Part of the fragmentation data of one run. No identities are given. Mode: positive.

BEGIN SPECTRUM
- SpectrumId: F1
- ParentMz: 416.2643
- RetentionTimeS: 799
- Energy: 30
m/z	int [%]
88.112	100
128.138	49
139.980	42
199.208	45
220.821	47
334.071	46
END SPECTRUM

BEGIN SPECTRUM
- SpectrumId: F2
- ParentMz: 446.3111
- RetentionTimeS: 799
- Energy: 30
m/z	int [%]
88.113	100
102.127	88
237.226	70
281.666	80
END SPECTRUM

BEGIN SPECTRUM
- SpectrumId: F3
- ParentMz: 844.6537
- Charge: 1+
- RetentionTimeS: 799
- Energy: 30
m/z	int [%]
184.073	100
786.599	7
END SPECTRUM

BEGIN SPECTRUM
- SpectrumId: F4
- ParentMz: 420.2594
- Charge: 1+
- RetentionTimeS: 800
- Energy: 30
m/z	int [%]
50.179	100
70.487	88
85.306	86
92.757	89
211.103	91
END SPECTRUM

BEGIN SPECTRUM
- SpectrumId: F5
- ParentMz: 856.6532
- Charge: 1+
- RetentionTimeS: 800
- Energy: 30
m/z	int [%]
184.073	100
224.283	8
331.466	8
404.130	7
END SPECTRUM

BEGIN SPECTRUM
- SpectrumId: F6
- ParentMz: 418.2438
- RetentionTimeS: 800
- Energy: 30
m/z	int [%]
53.608	83
53.727	99
59.490	92
62.024	76
88.112	100
END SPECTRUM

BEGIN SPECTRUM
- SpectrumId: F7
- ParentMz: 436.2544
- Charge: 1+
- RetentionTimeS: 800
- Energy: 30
m/z	int [%]
99.044	30
100.941	22
149.024	100
174.126	27
177.197	26
230.795	25
END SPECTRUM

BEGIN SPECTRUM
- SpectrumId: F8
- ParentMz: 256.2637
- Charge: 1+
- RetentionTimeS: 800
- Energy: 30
m/z	int [%]
68.126	22
74.093	18
153.853	15
256.264	100
END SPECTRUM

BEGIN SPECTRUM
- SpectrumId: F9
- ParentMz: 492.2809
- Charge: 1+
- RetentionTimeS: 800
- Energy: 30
m/z	int [%]
88.112	81
97.065	66
102.127	100
119.912	69
END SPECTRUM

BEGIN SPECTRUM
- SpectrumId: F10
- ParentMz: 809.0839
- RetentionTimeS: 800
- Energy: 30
m/z	int [%]
86.096	22
146.982	100
265.251	3
467.253	5
603.535	25
604.539	10
625.517	57
626.520	25
749.509	27
750.511	12
END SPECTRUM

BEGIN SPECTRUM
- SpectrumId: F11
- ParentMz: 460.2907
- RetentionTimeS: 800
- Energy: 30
m/z	int [%]
88.112	100
159.066	94
252.045	52
383.318	55
END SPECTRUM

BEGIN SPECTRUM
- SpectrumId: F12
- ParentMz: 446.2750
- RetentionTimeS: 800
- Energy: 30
m/z	int [%]
88.112	100
97.333	58
189.668	52
292.316	51
358.072	60
END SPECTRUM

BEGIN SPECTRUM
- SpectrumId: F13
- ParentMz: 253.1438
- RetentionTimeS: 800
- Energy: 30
m/z	int [%]
56.952	89
71.909	100
92.952	93
107.142	88
END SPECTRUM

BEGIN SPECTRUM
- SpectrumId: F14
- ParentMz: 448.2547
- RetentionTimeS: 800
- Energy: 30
m/z	int [%]
51.897	37
58.932	38
60.984	42
88.112	100
END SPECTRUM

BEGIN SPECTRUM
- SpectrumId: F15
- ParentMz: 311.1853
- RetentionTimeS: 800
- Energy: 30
m/z	int [%]
53.679	92
55.915	100
56.718	75
63.856	85
84.923	76
221.130	81
END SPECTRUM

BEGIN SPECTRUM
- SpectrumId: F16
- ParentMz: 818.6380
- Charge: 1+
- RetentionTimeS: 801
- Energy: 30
m/z	int [%]
96.137	5
97.991	4
182.618	5
184.073	100
END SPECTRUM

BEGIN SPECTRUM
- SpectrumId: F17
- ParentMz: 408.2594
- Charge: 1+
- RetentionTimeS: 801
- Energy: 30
m/z	int [%]
69.068	71
71.876	70
99.044	100
119.931	74
284.326	78
END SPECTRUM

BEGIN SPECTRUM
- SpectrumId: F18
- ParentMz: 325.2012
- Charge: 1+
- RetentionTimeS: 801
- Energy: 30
m/z	int [%]
56.773	100
76.049	80
146.800	92
204.585	79
END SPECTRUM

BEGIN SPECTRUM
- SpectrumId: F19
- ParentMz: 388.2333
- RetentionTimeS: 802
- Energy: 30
m/z	int [%]
75.064	20
88.112	100
265.205	20
305.290	21
END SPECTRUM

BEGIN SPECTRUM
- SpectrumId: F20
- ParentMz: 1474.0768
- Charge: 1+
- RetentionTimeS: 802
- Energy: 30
m/z	int [%]
184.073	100
253.047	53
590.518	89
602.529	65
819.481	45
862.128	51
END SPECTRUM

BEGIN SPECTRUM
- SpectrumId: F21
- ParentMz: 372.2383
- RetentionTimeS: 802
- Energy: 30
m/z	int [%]
82.096	37
88.112	100
142.916	29
200.200	30
239.155	30
END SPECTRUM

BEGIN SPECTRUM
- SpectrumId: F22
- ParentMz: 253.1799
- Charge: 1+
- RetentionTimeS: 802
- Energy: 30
m/z	int [%]
50.042	78
53.750	80
56.499	84
123.387	100
126.013	85
208.145	91
END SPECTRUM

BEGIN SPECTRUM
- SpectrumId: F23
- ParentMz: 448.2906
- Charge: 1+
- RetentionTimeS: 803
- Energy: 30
m/z	int [%]
60.125	33
73.825	29
88.112	100
143.305	30
216.395	30
225.288	31
431.332	37
END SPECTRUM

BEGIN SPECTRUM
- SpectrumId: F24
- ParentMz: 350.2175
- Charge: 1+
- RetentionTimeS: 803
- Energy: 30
m/z	int [%]
110.963	84
176.138	89
182.838	80
221.803	100
END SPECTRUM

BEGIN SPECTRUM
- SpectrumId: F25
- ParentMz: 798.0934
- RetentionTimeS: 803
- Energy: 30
m/z	int [%]
86.096	4
184.073	100
END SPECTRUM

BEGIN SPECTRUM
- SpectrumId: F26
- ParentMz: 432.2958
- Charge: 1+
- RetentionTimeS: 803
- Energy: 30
m/z	int [%]
59.555	27
64.098	28
68.165	29
88.112	100
159.066	44
225.466	30
234.434	28
END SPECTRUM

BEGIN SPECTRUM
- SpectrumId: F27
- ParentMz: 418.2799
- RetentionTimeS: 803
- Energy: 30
m/z	int [%]
59.060	47
88.112	100
240.124	41
297.042	42
END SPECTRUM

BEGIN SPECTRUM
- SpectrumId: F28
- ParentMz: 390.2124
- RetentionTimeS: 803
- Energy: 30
m/z	int [%]
88.112	12
117.157	9
149.023	100
233.902	8
END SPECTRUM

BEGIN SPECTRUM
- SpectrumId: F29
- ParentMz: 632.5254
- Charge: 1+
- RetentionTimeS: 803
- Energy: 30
m/z	int [%]
163.821	83
299.229	83
306.112	80
331.043	74
422.899	74
503.297	100
543.823	81
END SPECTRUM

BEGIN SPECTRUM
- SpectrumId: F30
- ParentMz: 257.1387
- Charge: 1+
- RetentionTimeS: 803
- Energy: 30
m/z	int [%]
60.015	74
118.183	73
224.878	100
END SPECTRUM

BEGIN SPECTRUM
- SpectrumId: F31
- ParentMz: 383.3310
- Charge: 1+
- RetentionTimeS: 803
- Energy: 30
m/z	int [%]
56.067	27
109.100	25
247.242	30
383.331	100
END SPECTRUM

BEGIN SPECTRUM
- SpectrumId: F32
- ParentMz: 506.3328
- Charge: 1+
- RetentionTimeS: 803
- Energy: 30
m/z	int [%]
88.112	100
97.065	52
99.045	70
374.995	55
375.688	48
END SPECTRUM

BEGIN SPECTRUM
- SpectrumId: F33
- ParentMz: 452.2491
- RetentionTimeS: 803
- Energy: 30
m/z	int [%]
88.112	55
89.059	71
133.085	56
146.992	44
185.145	51
239.149	100
END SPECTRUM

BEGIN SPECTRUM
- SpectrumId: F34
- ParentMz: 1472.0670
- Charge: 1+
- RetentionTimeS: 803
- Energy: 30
m/z	int [%]
167.895	24
167.914	24
175.838	27
488.459	24
589.521	100
601.519	61
1244.104	28
1364.904	28
END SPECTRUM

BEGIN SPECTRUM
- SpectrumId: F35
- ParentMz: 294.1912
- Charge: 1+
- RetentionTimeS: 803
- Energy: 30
m/z	int [%]
50.808	80
61.452	83
74.362	87
82.879	78
85.664	100
161.506	93
179.646	80
202.638	90
END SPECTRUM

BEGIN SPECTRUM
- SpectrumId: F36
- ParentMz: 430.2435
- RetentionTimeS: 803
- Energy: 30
m/z	int [%]
70.736	39
88.112	100
161.679	40
248.763	46
283.621	48
END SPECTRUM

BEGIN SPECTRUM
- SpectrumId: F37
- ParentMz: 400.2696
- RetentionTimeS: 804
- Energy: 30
m/z	int [%]
88.112	100
98.953	46
108.072	47
114.057	43
141.139	51
END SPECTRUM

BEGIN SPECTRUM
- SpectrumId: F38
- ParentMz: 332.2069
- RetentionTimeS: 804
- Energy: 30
m/z	int [%]
61.762	64
66.678	67
91.756	79
169.086	100
174.565	68
190.631	68
END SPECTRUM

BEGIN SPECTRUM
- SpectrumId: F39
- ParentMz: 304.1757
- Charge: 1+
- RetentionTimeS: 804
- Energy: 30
m/z	int [%]
52.760	71
64.466	90
83.340	73
84.249	74
85.640	80
92.604	89
95.673	100
113.768	88
281.832	81
END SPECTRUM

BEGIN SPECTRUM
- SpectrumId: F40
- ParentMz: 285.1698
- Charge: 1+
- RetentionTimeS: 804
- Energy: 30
m/z	int [%]
70.066	82
120.875	100
129.087	78
230.029	91
271.788	96
END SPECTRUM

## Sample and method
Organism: Caenorhabditis elegans
Mass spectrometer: Thermo Orbitrap ID-X Tribrid
Study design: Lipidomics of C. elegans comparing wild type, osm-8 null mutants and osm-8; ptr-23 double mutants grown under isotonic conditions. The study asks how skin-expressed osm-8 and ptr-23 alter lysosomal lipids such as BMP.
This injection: genotype: osm-8(dr170) ptr-23(dr180) double mutant; medium: NGM plates with OP50, 51 mM NaCl; method: positive mode lipidomics, C18; material: whole worms (day 1 adults); time: day 1 adult
Project: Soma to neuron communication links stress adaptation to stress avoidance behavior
